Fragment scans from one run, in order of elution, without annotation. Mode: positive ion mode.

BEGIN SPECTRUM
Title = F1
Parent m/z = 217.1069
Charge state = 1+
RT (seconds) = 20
Ion m/z & Relative intensity \\
75.0844 & 4 \\
76.9301 & 5 \\
83.0501 & 13 \\
87.0451 & 9 \\
101.0609 & 9 \\
111.0457 & 31 \\
129.0558 & 20 \\
155.0704 & 100 \\
156.0757 & 8 \\
158.0831 & 9 \\
173.0810 & 40 \\
217.1102 & 77 \\
END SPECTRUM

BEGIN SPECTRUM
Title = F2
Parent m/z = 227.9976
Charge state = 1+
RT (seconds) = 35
Ion m/z & Relative intensity \\
81.0713 & 7 \\
84.0455 & 7 \\
84.9605 & 7 \\
86.0613 & 14 \\
86.0973 & 7 \\
90.9492 & 27 \\
96.0818 & 11 \\
113.9639 & 100 \\
116.0718 & 12 \\
118.0874 & 12 \\
125.0619 & 8 \\
131.9742 & 54 \\
155.0595 & 7 \\
157.9919 & 9 \\
158.9760 & 10 \\
163.9413 & 13 \\
167.9759 & 9 \\
169.0873 & 10 \\
170.0810 & 73 \\
176.9873 & 26 \\
181.9537 & 7 \\
183.1154 & 6 \\
204.9650 & 8 \\
204.9821 & 30 \\
209.0665 & 6 \\
209.1674 & 6 \\
222.9925 & 8 \\
227.9986 & 58 \\
END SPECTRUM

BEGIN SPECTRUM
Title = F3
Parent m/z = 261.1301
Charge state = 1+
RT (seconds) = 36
Ion m/z & Relative intensity \\
83.0503 & 2 \\
86.0977 & 3 \\
87.0453 & 4 \\
113.9389 & 2 \\
132.1035 & 3 \\
155.0721 & 12 \\
156.9347 & 2 \\
158.0813 & 13 \\
172.0990 & 3 \\
173.0823 & 4 \\
237.9109 & 4 \\
261.1309 & 100 \\
END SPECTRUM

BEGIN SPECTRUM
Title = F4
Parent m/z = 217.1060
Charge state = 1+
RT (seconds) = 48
Ion m/z & Relative intensity \\
83.0502 & 7 \\
86.0611 & 4 \\
87.0455 & 14 \\
101.0609 & 4 \\
111.0444 & 22 \\
124.1106 & 3 \\
124.1205 & 3 \\
129.0562 & 16 \\
134.1436 & 3 \\
154.9435 & 4 \\
155.0702 & 54 \\
156.0756 & 4 \\
157.0261 & 61 \\
158.0312 & 14 \\
158.0832 & 14 \\
172.9431 & 7 \\
172.9550 & 19 \\
173.0806 & 27 \\
174.0865 & 4 \\
190.0510 & 4 \\
190.9560 & 25 \\
190.9682 & 4 \\
193.9501 & 5 \\
194.9435 & 94 \\
195.9454 & 6 \\
209.0004 & 3 \\
212.9557 & 5 \\
217.1058 & 100 \\
END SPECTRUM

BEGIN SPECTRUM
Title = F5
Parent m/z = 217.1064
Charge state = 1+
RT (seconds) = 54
Ion m/z & Relative intensity \\
83.0505 & 15 \\
87.0455 & 14 \\
101.0608 & 4 \\
111.0455 & 21 \\
129.0563 & 13 \\
144.0822 & 4 \\
154.9445 & 5 \\
155.0703 & 74 \\
157.0262 & 49 \\
158.0312 & 7 \\
158.0827 & 7 \\
172.0989 & 3 \\
172.9548 & 15 \\
173.0835 & 31 \\
190.9557 & 17 \\
193.9495 & 7 \\
194.9435 & 100 \\
195.9459 & 8 \\
199.0983 & 3 \\
212.9572 & 15 \\
217.1062 & 90 \\
END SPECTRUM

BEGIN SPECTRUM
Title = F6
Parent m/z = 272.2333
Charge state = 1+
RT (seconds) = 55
Ion m/z & Relative intensity \\
84.9608 & 6 \\
87.0453 & 3 \\
96.0823 & 8 \\
114.0926 & 2 \\
169.0882 & 7 \\
192.9132 & 6 \\
209.1654 & 13 \\
210.9247 & 3 \\
227.1753 & 100 \\
228.1790 & 17 \\
232.9307 & 2 \\
266.9150 & 2 \\
END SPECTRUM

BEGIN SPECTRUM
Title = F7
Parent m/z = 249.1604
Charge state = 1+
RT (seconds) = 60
Ion m/z & Relative intensity \\
84.9606 & 4 \\
86.0613 & 8 \\
87.0453 & 4 \\
139.1054 & 3 \\
173.0829 & 5 \\
183.0158 & 26 \\
201.9417 & 4 \\
208.9470 & 4 \\
226.9558 & 9 \\
249.1572 & 100 \\
END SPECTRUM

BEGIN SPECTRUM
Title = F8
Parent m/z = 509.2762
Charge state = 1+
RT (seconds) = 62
Ion m/z & Relative intensity \\
112.1136 & 39 \\
129.1402 & 37 \\
153.0276 & 7 \\
159.0618 & 8 \\
168.0531 & 7 \\
320.0255 & 7 \\
364.1246 & 25 \\
435.1993 & 15 \\
509.2768 & 100 \\
END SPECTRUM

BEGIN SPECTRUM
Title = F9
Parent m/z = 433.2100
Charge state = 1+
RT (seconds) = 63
Ion m/z & Relative intensity \\
83.0504 & 8 \\
111.0457 & 11 \\
127.0766 & 5 \\
129.0559 & 2 \\
155.0702 & 100 \\
156.0758 & 8 \\
173.0832 & 19 \\
217.1075 & 15 \\
389.1866 & 11 \\
433.2062 & 41 \\
END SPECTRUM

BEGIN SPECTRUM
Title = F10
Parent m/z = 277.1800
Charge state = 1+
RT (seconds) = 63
Ion m/z & Relative intensity \\
87.0446 & 62 \\
149.0252 & 5 \\
158.0835 & 4 \\
172.0968 & 100 \\
173.1002 & 11 \\
213.9245 & 2 \\
END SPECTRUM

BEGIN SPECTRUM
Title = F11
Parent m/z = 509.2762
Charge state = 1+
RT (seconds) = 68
Ion m/z & Relative intensity \\
77.9313 & 5 \\
112.1136 & 41 \\
123.0557 & 5 \\
129.1403 & 48 \\
165.0031 & 5 \\
199.9349 & 5 \\
364.1248 & 30 \\
365.1233 & 8 \\
435.1950 & 11 \\
446.1641 & 5 \\
492.2555 & 7 \\
509.2751 & 100 \\
END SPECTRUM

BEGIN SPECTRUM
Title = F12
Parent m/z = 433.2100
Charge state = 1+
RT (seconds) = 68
Ion m/z & Relative intensity \\
83.0504 & 7 \\
111.0444 & 16 \\
127.0767 & 4 \\
129.0563 & 3 \\
155.0703 & 100 \\
156.0759 & 12 \\
173.0833 & 18 \\
217.1067 & 14 \\
218.1124 & 2 \\
345.1595 & 2 \\
389.1884 & 8 \\
433.2076 & 32 \\
END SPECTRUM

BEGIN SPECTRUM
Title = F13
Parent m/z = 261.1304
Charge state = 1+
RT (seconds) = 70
Ion m/z & Relative intensity \\
81.0346 & 4 \\
86.0978 & 19 \\
87.0454 & 5 \\
111.0454 & 6 \\
132.1033 & 5 \\
155.0722 & 24 \\
170.1110 & 4 \\
173.0829 & 5 \\
261.1305 & 100 \\
END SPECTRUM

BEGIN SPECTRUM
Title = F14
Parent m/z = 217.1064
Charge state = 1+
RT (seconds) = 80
Ion m/z & Relative intensity \\
83.0501 & 5 \\
84.9607 & 4 \\
87.0454 & 11 \\
98.9767 & 3 \\
101.0612 & 17 \\
111.0457 & 17 \\
116.9870 & 6 \\
129.0559 & 10 \\
134.9975 & 4 \\
144.0807 & 23 \\
144.1035 & 6 \\
155.0703 & 59 \\
156.0765 & 4 \\
157.0260 & 51 \\
158.0314 & 16 \\
158.0828 & 5 \\
158.9986 & 3 \\
172.9547 & 14 \\
173.0809 & 40 \\
177.0095 & 7 \\
178.0526 & 18 \\
190.9558 & 15 \\
193.9491 & 6 \\
194.9435 & 100 \\
195.9460 & 11 \\
199.0990 & 6 \\
212.9574 & 13 \\
217.1058 & 73 \\
END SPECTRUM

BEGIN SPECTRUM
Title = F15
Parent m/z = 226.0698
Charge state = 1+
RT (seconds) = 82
Ion m/z & Relative intensity \\
85.0660 & 4 \\
86.0613 & 6 \\
90.9771 & 61 \\
100.1125 & 68 \\
112.0772 & 4 \\
113.9657 & 4 \\
138.0563 & 5 \\
146.9631 & 4 \\
155.0594 & 31 \\
158.0811 & 100 \\
159.0872 & 5 \\
163.9417 & 8 \\
165.0419 & 36 \\
166.0475 & 8 \\
169.0750 & 7 \\
170.0810 & 42 \\
178.0507 & 5 \\
180.0662 & 26 \\
181.9530 & 5 \\
184.9716 & 5 \\
188.9039 & 4 \\
193.0396 & 7 \\
203.9408 & 7 \\
208.0637 & 50 \\
208.9457 & 5 \\
209.0661 & 4 \\
209.1653 & 25 \\
226.0731 & 4 \\
END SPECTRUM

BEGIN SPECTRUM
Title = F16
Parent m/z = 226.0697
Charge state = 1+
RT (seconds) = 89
Ion m/z & Relative intensity \\
81.0711 & 3 \\
86.0611 & 4 \\
90.9771 & 34 \\
91.0555 & 3 \\
97.0661 & 3 \\
134.9986 & 3 \\
153.0564 & 3 \\
155.0576 & 18 \\
158.0811 & 100 \\
159.0856 & 4 \\
163.1172 & 2 \\
163.9414 & 4 \\
165.0308 & 5 \\
165.0443 & 22 \\
169.0749 & 3 \\
170.0812 & 33 \\
178.0519 & 9 \\
180.0680 & 14 \\
184.9714 & 4 \\
192.0683 & 2 \\
193.0387 & 3 \\
203.9404 & 6 \\
208.0605 & 29 \\
226.0735 & 6 \\
END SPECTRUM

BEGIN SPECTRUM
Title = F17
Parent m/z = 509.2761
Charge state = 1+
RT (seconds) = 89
Ion m/z & Relative intensity \\
99.1294 & 5 \\
112.1136 & 35 \\
125.0323 & 6 \\
129.1388 & 55 \\
247.1474 & 7 \\
364.1253 & 41 \\
365.1271 & 9 \\
435.1952 & 11 \\
436.1984 & 8 \\
492.2576 & 9 \\
509.2747 & 100 \\
END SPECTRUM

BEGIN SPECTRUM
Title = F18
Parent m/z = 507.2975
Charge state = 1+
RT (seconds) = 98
Ion m/z & Relative intensity \\
96.0659 & 2 \\
112.1137 & 3 \\
119.0507 & 5 \\
120.0578 & 6 \\
129.1399 & 4 \\
138.9466 & 2 \\
143.1559 & 2 \\
155.1083 & 2 \\
155.1202 & 15 \\
208.7661 & 2 \\
212.1781 & 4 \\
243.2215 & 10 \\
265.0862 & 30 \\
266.0898 & 3 \\
394.4135 & 2 \\
419.2009 & 3 \\
476.2609 & 3 \\
507.2968 & 100 \\
END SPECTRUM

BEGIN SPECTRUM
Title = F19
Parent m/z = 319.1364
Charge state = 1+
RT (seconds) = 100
Ion m/z & Relative intensity \\
93.9094 & 3 \\
120.0514 & 4 \\
120.0590 & 19 \\
123.1182 & 4 \\
201.1137 & 4 \\
202.1103 & 3 \\
246.2606 & 3 \\
261.1349 & 13 \\
319.1364 & 100 \\
END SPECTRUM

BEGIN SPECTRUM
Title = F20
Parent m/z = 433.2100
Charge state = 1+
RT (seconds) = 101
Ion m/z & Relative intensity \\
83.0505 & 8 \\
89.0608 & 3 \\
90.9778 & 3 \\
111.0444 & 15 \\
127.0767 & 3 \\
129.0558 & 3 \\
135.0455 & 2 \\
155.0702 & 100 \\
156.0737 & 13 \\
173.0808 & 20 \\
191.1085 & 3 \\
193.0874 & 5 \\
217.1104 & 13 \\
218.1116 & 2 \\
219.1042 & 4 \\
237.1159 & 12 \\
261.1354 & 3 \\
389.1865 & 7 \\
433.2063 & 40 \\
END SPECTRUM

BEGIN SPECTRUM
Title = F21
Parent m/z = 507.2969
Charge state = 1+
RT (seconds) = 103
Ion m/z & Relative intensity \\
100.0717 & 2 \\
110.0973 & 2 \\
112.1131 & 3 \\
113.0720 & 2 \\
119.0502 & 4 \\
120.0581 & 2 \\
134.8866 & 2 \\
143.1558 & 2 \\
155.1201 & 12 \\
163.0398 & 3 \\
212.1765 & 3 \\
238.1575 & 2 \\
243.2203 & 4 \\
265.0858 & 32 \\
266.0900 & 5 \\
269.0823 & 2 \\
288.9551 & 2 \\
336.1649 & 2 \\
419.2021 & 4 \\
450.2460 & 3 \\
476.2625 & 9 \\
477.2675 & 3 \\
507.2965 & 100 \\
END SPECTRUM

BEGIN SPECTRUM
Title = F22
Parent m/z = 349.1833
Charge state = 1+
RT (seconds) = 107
Ion m/z & Relative intensity \\
90.9780 & 1 \\
129.1398 & 2 \\
185.0430 & 2 \\
260.7113 & 1 \\
317.1236 & 1 \\
349.1832 & 100 \\
END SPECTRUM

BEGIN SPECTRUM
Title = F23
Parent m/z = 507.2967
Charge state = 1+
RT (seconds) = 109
Ion m/z & Relative intensity \\
100.0768 & 2 \\
112.1135 & 8 \\
119.0508 & 8 \\
120.0583 & 3 \\
129.1399 & 2 \\
155.1198 & 15 \\
168.9142 & 1 \\
172.1453 & 2 \\
212.1784 & 6 \\
243.2216 & 8 \\
244.2260 & 2 \\
251.0702 & 1 \\
262.0902 & 1 \\
265.0858 & 35 \\
266.0941 & 7 \\
336.1651 & 3 \\
348.1287 & 2 \\
419.2017 & 3 \\
436.2281 & 2 \\
450.2457 & 6 \\
476.2613 & 6 \\
477.2663 & 2 \\
494.1266 & 2 \\
507.2960 & 100 \\
END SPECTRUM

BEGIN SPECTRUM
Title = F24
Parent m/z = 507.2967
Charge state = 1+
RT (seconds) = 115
Ion m/z & Relative intensity \\
84.0822 & 4 \\
100.0771 & 3 \\
110.0976 & 3 \\
112.1136 & 8 \\
119.0494 & 8 \\
120.0587 & 5 \\
129.1401 & 3 \\
143.1560 & 4 \\
155.1180 & 13 \\
172.1457 & 2 \\
212.1785 & 4 \\
243.2177 & 8 \\
251.0738 & 5 \\
253.0875 & 1 \\
265.0858 & 31 \\
266.0891 & 7 \\
336.1654 & 3 \\
348.1252 & 2 \\
350.1451 & 3 \\
364.1217 & 1 \\
419.2036 & 4 \\
420.2065 & 2 \\
436.2234 & 5 \\
450.2480 & 3 \\
464.2611 & 4 \\
476.2533 & 7 \\
477.2670 & 3 \\
507.2963 & 100 \\
END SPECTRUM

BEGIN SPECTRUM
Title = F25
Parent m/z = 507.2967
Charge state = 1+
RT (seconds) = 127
Ion m/z & Relative intensity \\
84.0818 & 1 \\
91.0554 & 1 \\
110.0975 & 1 \\
112.1137 & 9 \\
119.0494 & 10 \\
120.0574 & 7 \\
129.1402 & 3 \\
143.1554 & 2 \\
155.1178 & 13 \\
172.1468 & 4 \\
212.1756 & 7 \\
243.2219 & 11 \\
244.2226 & 1 \\
265.0857 & 40 \\
266.0895 & 9 \\
336.1657 & 4 \\
337.1674 & 1 \\
364.1207 & 1 \\
419.2047 & 4 \\
420.2057 & 1 \\
435.1963 & 1 \\
436.2321 & 3 \\
450.2470 & 4 \\
451.2497 & 1 \\
464.2610 & 2 \\
476.2536 & 6 \\
477.2660 & 3 \\
507.2963 & 100 \\
END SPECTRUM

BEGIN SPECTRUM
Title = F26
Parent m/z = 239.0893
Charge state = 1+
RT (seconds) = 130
Ion m/z & Relative intensity \\
84.9610 & 2 \\
86.0612 & 2 \\
87.0457 & 41 \\
89.0612 & 3 \\
91.0556 & 2 \\
119.0869 & 2 \\
133.0873 & 2 \\
158.0836 & 16 \\
172.0996 & 71 \\
173.1030 & 4 \\
194.9465 & 5 \\
195.1246 & 2 \\
217.9610 & 2 \\
234.9650 & 2 \\
239.0932 & 100 \\
END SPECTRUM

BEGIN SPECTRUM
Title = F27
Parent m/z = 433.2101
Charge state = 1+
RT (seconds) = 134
Ion m/z & Relative intensity \\
83.0503 & 6 \\
87.0452 & 3 \\
89.0612 & 8 \\
101.0612 & 3 \\
111.0444 & 16 \\
127.0768 & 2 \\
129.0564 & 8 \\
133.0879 & 9 \\
155.0703 & 100 \\
156.0761 & 13 \\
166.0524 & 20 \\
167.0551 & 2 \\
173.0810 & 22 \\
194.0467 & 3 \\
196.0630 & 6 \\
217.1070 & 15 \\
389.1890 & 6 \\
433.2061 & 36 \\
END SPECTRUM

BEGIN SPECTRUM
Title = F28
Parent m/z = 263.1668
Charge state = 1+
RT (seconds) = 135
Ion m/z & Relative intensity \\
81.0709 & 8 \\
84.9603 & 55 \\
85.0660 & 6 \\
85.9856 & 2 \\
86.0612 & 4 \\
87.0447 & 19 \\
91.0557 & 10 \\
95.0866 & 4 \\
102.0922 & 4 \\
102.9718 & 18 \\
119.0494 & 22 \\
120.0514 & 3 \\
120.0588 & 17 \\
120.9823 & 10 \\
121.1033 & 3 \\
123.1185 & 14 \\
143.0958 & 4 \\
145.0510 & 5 \\
146.0374 & 4 \\
158.0812 & 100 \\
159.0867 & 14 \\
163.1437 & 3 \\
172.0966 & 26 \\
173.0835 & 3 \\
193.1413 & 10 \\
202.1101 & 12 \\
END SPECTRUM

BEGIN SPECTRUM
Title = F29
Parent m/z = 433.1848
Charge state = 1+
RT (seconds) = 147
Ion m/z & Relative intensity \\
83.0503 & 5 \\
111.0444 & 14 \\
122.0613 & 3 \\
127.0766 & 3 \\
129.0557 & 2 \\
155.0702 & 80 \\
156.0758 & 6 \\
163.0405 & 3 \\
166.0499 & 100 \\
167.0536 & 10 \\
173.0809 & 19 \\
182.1927 & 7 \\
194.0448 & 22 \\
195.0546 & 8 \\
196.0635 & 6 \\
217.1073 & 12 \\
226.0747 & 6 \\
283.0595 & 11 \\
313.0709 & 9 \\
323.0939 & 2 \\
337.0750 & 5 \\
379.0900 & 2 \\
389.1893 & 7 \\
390.1919 & 2 \\
397.0955 & 2 \\
END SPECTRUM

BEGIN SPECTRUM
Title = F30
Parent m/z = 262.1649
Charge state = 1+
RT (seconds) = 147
Ion m/z & Relative intensity \\
81.0708 & 3 \\
84.9611 & 52 \\
87.0455 & 17 \\
102.0927 & 4 \\
102.9708 & 17 \\
116.0540 & 2 \\
120.9824 & 14 \\
123.0815 & 3 \\
123.1183 & 12 \\
150.1506 & 2 \\
155.0719 & 5 \\
158.0811 & 100 \\
158.9971 & 3 \\
159.0854 & 4 \\
172.0993 & 20 \\
173.0826 & 4 \\
202.1104 & 12 \\
230.0829 & 4 \\
END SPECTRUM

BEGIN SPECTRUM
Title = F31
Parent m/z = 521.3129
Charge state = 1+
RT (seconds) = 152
Ion m/z & Relative intensity \\
86.0977 & 1 \\
119.0496 & 8 \\
120.0585 & 5 \\
154.1173 & 1 \\
155.1200 & 12 \\
157.1722 & 2 \\
186.1618 & 3 \\
202.1111 & 1 \\
226.1955 & 1 \\
257.2347 & 2 \\
265.0857 & 30 \\
266.0683 & 1 \\
266.0939 & 7 \\
303.0559 & 1 \\
336.1600 & 1 \\
419.1981 & 12 \\
420.2003 & 4 \\
450.2451 & 6 \\
490.2697 & 12 \\
491.2815 & 4 \\
521.3127 & 100 \\
END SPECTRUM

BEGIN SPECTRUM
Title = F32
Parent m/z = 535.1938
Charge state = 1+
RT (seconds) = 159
Ion m/z & Relative intensity \\
87.9041 & 3 \\
108.0820 & 4 \\
122.0606 & 3 \\
136.0774 & 13 \\
138.0923 & 4 \\
148.0772 & 3 \\
162.0570 & 4 \\
166.0888 & 16 \\
188.0342 & 84 \\
189.0395 & 10 \\
206.0305 & 4 \\
206.0480 & 17 \\
220.0638 & 15 \\
269.1327 & 3 \\
287.0599 & 15 \\
295.1115 & 4 \\
297.1285 & 4 \\
299.1061 & 3 \\
317.1147 & 3 \\
323.1034 & 21 \\
324.1063 & 7 \\
341.1133 & 100 \\
342.1166 & 29 \\
355.1357 & 13 \\
356.1370 & 5 \\
373.1474 & 16 \\
380.7704 & 3 \\
389.9051 & 2 \\
END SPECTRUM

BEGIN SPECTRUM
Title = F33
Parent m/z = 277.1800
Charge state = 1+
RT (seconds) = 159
Ion m/z & Relative intensity \\
86.0617 & 4 \\
87.0446 & 56 \\
88.0487 & 2 \\
149.0250 & 3 \\
155.0702 & 5 \\
158.0834 & 9 \\
172.0763 & 3 \\
172.0968 & 100 \\
173.0838 & 3 \\
173.1027 & 10 \\
261.1375 & 7 \\
END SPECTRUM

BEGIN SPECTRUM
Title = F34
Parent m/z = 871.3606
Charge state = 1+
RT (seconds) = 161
Ion m/z & Relative intensity \\
136.0772 & 8 \\
138.0926 & 4 \\
166.0866 & 20 \\
204.0689 & 12 \\
303.1375 & 6 \\
325.1230 & 10 \\
333.1472 & 5 \\
335.1072 & 8 \\
339.1328 & 14 \\
353.1197 & 11 \\
354.1239 & 4 \\
355.1277 & 20 \\
367.1292 & 44 \\
368.1408 & 8 \\
460.1911 & 6 \\
474.1717 & 7 \\
488.1794 & 22 \\
489.1901 & 7 \\
506.2028 & 8 \\
520.2105 & 16 \\
521.2200 & 7 \\
627.2562 & 13 \\
628.2608 & 4 \\
682.2594 & 100 \\
683.2651 & 46 \\
684.2769 & 8 \\
714.2841 & 15 \\
715.2944 & 7 \\
END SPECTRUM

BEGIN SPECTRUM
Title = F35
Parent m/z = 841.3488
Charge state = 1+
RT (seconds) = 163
Ion m/z & Relative intensity \\
138.0930 & 14 \\
166.0863 & 63 \\
204.0688 & 60 \\
205.0715 & 13 \\
293.1337 & 14 \\
297.1242 & 20 \\
299.1438 & 21 \\
303.1383 & 11 \\
309.1284 & 12 \\
315.1395 & 21 \\
325.1184 & 36 \\
326.1266 & 11 \\
337.1180 & 100 \\
338.1218 & 22 \\
357.1517 & 18 \\
446.2168 & 12 \\
464.2197 & 24 \\
490.1971 & 52 \\
491.2115 & 12 \\
522.2352 & 24 \\
626.2817 & 12 \\
628.2611 & 18 \\
629.2661 & 15 \\
647.2731 & 23 \\
652.2513 & 30 \\
653.2690 & 14 \\
684.2762 & 26 \\
685.2939 & 12 \\
END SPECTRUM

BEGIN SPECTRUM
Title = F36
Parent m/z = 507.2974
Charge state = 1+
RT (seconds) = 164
Ion m/z & Relative intensity \\
91.0555 & 1 \\
100.0715 & 1 \\
100.0773 & 4 \\
119.0508 & 6 \\
120.0585 & 5 \\
143.1557 & 2 \\
155.1180 & 11 \\
169.1358 & 4 \\
171.1506 & 1 \\
186.1633 & 1 \\
243.2216 & 6 \\
251.0704 & 7 \\
252.0769 & 1 \\
253.0892 & 1 \\
265.0858 & 22 \\
266.0941 & 4 \\
303.0540 & 4 \\
304.7945 & 1 \\
315.0557 & 1 \\
322.1499 & 4 \\
419.1980 & 9 \\
450.2484 & 4 \\
451.2458 & 1 \\
464.2596 & 1 \\
467.9923 & 1 \\
478.2776 & 1 \\
490.2789 & 4 \\
507.2970 & 100 \\
END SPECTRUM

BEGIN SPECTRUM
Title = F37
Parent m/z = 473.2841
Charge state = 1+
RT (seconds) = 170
Ion m/z & Relative intensity \\
83.0502 & 4 \\
85.0658 & 3 \\
87.0451 & 3 \\
89.0611 & 12 \\
102.0926 & 8 \\
103.0408 & 2 \\
107.0870 & 12 \\
123.1187 & 3 \\
125.0977 & 35 \\
133.0874 & 3 \\
141.0915 & 2 \\
145.0519 & 3 \\
162.0786 & 11 \\
163.0413 & 3 \\
172.0830 & 2 \\
202.1073 & 26 \\
203.1124 & 4 \\
278.1138 & 3 \\
302.1985 & 4 \\
305.2130 & 2 \\
326.2018 & 15 \\
333.1705 & 10 \\
373.1971 & 48 \\
374.2079 & 10 \\
473.2850 & 100 \\
END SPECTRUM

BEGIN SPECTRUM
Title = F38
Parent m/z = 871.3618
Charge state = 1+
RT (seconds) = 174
Ion m/z & Relative intensity \\
166.0885 & 17 \\
204.0665 & 4 \\
227.9952 & 4 \\
230.2905 & 4 \\
308.1145 & 4 \\
309.1294 & 5 \\
325.1223 & 6 \\
335.1077 & 5 \\
336.1112 & 4 \\
339.1394 & 16 \\
340.1432 & 5 \\
353.1205 & 15 \\
355.1331 & 18 \\
367.1298 & 36 \\
368.1375 & 5 \\
488.1899 & 20 \\
489.1911 & 8 \\
506.1960 & 5 \\
520.2197 & 17 \\
521.2123 & 7 \\
572.6068 & 4 \\
608.3951 & 4 \\
650.2441 & 8 \\
682.2607 & 100 \\
683.2656 & 43 \\
714.2983 & 21 \\
715.2998 & 8 \\
833.1614 & 4 \\
END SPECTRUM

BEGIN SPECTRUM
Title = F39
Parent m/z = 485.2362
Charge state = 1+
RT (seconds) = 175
Ion m/z & Relative intensity \\
102.0573 & 2 \\
108.0989 & 2 \\
114.0931 & 2 \\
154.0432 & 2 \\
312.8218 & 2 \\
399.2383 & 2 \\
406.0927 & 2 \\
441.2453 & 17 \\
442.2584 & 2 \\
461.6814 & 2 \\
485.2352 & 100 \\
END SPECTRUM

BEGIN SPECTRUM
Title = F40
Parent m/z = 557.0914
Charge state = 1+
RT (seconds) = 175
Ion m/z & Relative intensity \\
83.0733 & 3 \\
202.0775 & 4 \\
227.0548 & 5 \\
308.0340 & 19 \\
309.0356 & 41 \\
457.1610 & 4 \\
471.0977 & 7 \\
500.6886 & 5 \\
513.1093 & 23 \\
514.1140 & 6 \\
557.0880 & 100 \\
END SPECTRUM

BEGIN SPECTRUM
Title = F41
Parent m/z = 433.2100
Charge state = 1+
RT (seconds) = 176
Ion m/z & Relative intensity \\
83.0504 & 6 \\
87.0451 & 3 \\
111.0457 & 13 \\
127.0764 & 3 \\
129.0562 & 7 \\
155.0703 & 100 \\
156.0757 & 9 \\
173.0808 & 25 \\
174.0850 & 2 \\
217.1071 & 12 \\
303.0554 & 7 \\
389.1874 & 10 \\
433.2159 & 37 \\
END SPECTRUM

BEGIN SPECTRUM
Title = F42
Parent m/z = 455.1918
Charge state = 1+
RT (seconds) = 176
Ion m/z & Relative intensity \\
85.0296 & 2 \\
87.0455 & 2 \\
109.0660 & 1 \\
109.1027 & 1 \\
114.0926 & 2 \\
133.1025 & 3 \\
135.0821 & 2 \\
137.0972 & 3 \\
149.1346 & 2 \\
151.1118 & 8 \\
165.1289 & 2 \\
173.1334 & 1 \\
178.1413 & 1 \\
191.1427 & 11 \\
209.1535 & 13 \\
293.1758 & 1 \\
455.1879 & 100 \\
END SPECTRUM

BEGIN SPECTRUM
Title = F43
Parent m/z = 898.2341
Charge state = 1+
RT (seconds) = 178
Ion m/z & Relative intensity \\
99.9634 & 3 \\
115.8880 & 3 \\
129.9704 & 4 \\
138.0926 & 7 \\
228.2161 & 4 \\
335.1858 & 4 \\
404.1460 & 4 \\
467.3138 & 4 \\
478.0821 & 50 \\
479.0930 & 21 \\
480.0853 & 12 \\
506.0833 & 5 \\
537.1024 & 8 \\
539.0978 & 5 \\
549.6168 & 4 \\
552.0909 & 8 \\
565.0901 & 100 \\
566.0889 & 34 \\
567.0889 & 43 \\
583.1104 & 7 \\
602.9233 & 4 \\
630.1599 & 4 \\
672.1617 & 33 \\
673.1770 & 15 \\
674.1754 & 16 \\
690.1813 & 7 \\
700.1638 & 8 \\
END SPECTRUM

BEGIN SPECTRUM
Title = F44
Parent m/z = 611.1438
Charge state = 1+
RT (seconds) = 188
Ion m/z & Relative intensity \\
85.0296 & 4 \\
135.0451 & 4 \\
145.0301 & 7 \\
147.0461 & 25 \\
163.0389 & 100 \\
164.0447 & 10 \\
287.0547 & 25 \\
288.0627 & 6 \\
303.0495 & 45 \\
304.0557 & 5 \\
307.0840 & 6 \\
517.5198 & 2 \\
END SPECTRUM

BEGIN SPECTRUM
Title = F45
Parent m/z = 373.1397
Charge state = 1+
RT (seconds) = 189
Ion m/z & Relative intensity \\
90.9777 & 5 \\
101.8907 & 5 \\
108.0821 & 9 \\
123.1183 & 5 \\
128.8575 & 5 \\
136.0771 & 20 \\
162.0564 & 5 \\
166.0868 & 7 \\
188.0341 & 100 \\
189.0400 & 9 \\
202.1095 & 9 \\
206.0484 & 20 \\
220.0620 & 7 \\
295.1111 & 8 \\
323.1060 & 6 \\
341.1122 & 58 \\
342.1222 & 8 \\
END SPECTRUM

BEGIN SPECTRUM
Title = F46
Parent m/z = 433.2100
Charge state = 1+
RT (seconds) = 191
Ion m/z & Relative intensity \\
83.0507 & 7 \\
89.0610 & 6 \\
111.0445 & 13 \\
127.0770 & 6 \\
129.0558 & 5 \\
155.0703 & 100 \\
156.0758 & 10 \\
173.0833 & 22 \\
217.1066 & 15 \\
389.1875 & 7 \\
433.2065 & 41 \\
END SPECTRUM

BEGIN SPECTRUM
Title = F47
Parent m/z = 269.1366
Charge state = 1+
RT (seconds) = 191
Ion m/z & Relative intensity \\
79.0556 & 7 \\
81.0707 & 12 \\
87.0455 & 21 \\
95.0869 & 8 \\
101.0609 & 14 \\
107.0871 & 8 \\
121.1026 & 8 \\
123.1180 & 7 \\
124.0134 & 7 \\
128.8363 & 6 \\
135.1183 & 8 \\
145.1028 & 8 \\
147.1187 & 6 \\
159.1184 & 7 \\
161.1348 & 7 \\
172.0985 & 10 \\
186.1144 & 13 \\
187.1172 & 7 \\
207.1405 & 11 \\
232.1026 & 7 \\
233.1197 & 9 \\
253.1474 & 10 \\
269.1404 & 100 \\
END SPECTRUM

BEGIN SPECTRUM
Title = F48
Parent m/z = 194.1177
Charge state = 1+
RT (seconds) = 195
Ion m/z & Relative intensity \\
81.0712 & 1 \\
89.0614 & 3 \\
93.0710 & 1 \\
95.0505 & 1 \\
107.0508 & 3 \\
107.0871 & 1 \\
109.9604 & 3 \\
113.9654 & 4 \\
122.0621 & 3 \\
131.9761 & 3 \\
135.0461 & 49 \\
135.1188 & 4 \\
136.0496 & 5 \\
137.0489 & 1 \\
139.0644 & 1 \\
140.0720 & 2 \\
145.0308 & 4 \\
149.9635 & 3 \\
150.0572 & 19 \\
153.0919 & 1 \\
163.0407 & 1 \\
166.0528 & 3 \\
170.9747 & 2 \\
172.9802 & 3 \\
177.0575 & 7 \\
178.0527 & 29 \\
189.0456 & 1 \\
194.1208 & 100 \\
END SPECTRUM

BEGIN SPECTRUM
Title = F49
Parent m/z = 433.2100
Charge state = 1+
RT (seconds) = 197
Ion m/z & Relative intensity \\
83.0506 & 7 \\
101.0612 & 4 \\
111.0444 & 16 \\
113.0610 & 3 \\
123.1180 & 2 \\
127.0766 & 3 \\
129.0560 & 3 \\
155.0702 & 100 \\
156.0760 & 12 \\
173.0809 & 25 \\
202.1118 & 2 \\
217.1071 & 17 \\
261.1378 & 3 \\
389.1870 & 9 \\
433.2076 & 44 \\
END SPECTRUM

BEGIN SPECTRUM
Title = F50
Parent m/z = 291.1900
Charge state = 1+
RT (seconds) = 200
Ion m/z & Relative intensity \\
75.0086 & 3 \\
81.0710 & 6 \\
83.0502 & 4 \\
83.0867 & 5 \\
87.0455 & 63 \\
100.0769 & 4 \\
101.0602 & 48 \\
101.8581 & 3 \\
109.1024 & 4 \\
123.1178 & 5 \\
129.0927 & 6 \\
137.0983 & 3 \\
172.0992 & 100 \\
173.1018 & 12 \\
186.1127 & 93 \\
187.1170 & 7 \\
201.1377 & 4 \\
233.1167 & 3 \\
235.0662 & 3 \\
END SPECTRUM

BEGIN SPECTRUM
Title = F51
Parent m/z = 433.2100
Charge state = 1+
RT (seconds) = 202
Ion m/z & Relative intensity \\
83.0503 & 6 \\
87.0451 & 3 \\
101.0606 & 2 \\
111.0444 & 13 \\
127.0767 & 2 \\
129.0559 & 3 \\
155.0703 & 100 \\
156.0760 & 12 \\
173.0809 & 20 \\
174.0863 & 2 \\
217.1068 & 14 \\
389.1885 & 8 \\
390.1877 & 3 \\
433.2080 & 38 \\
END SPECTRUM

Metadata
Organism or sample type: Zea mays
Instrument: Q-Exactive
Study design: Untargeted LC-MS/MS metabolomics of maize plants, with healthy and infected groups and a set of tissue-type samples. The design appears to compare healthy with infected plants.
Method: Q-Exactive LC-MS/MS
Health: infected
Study: 3D-Maize I
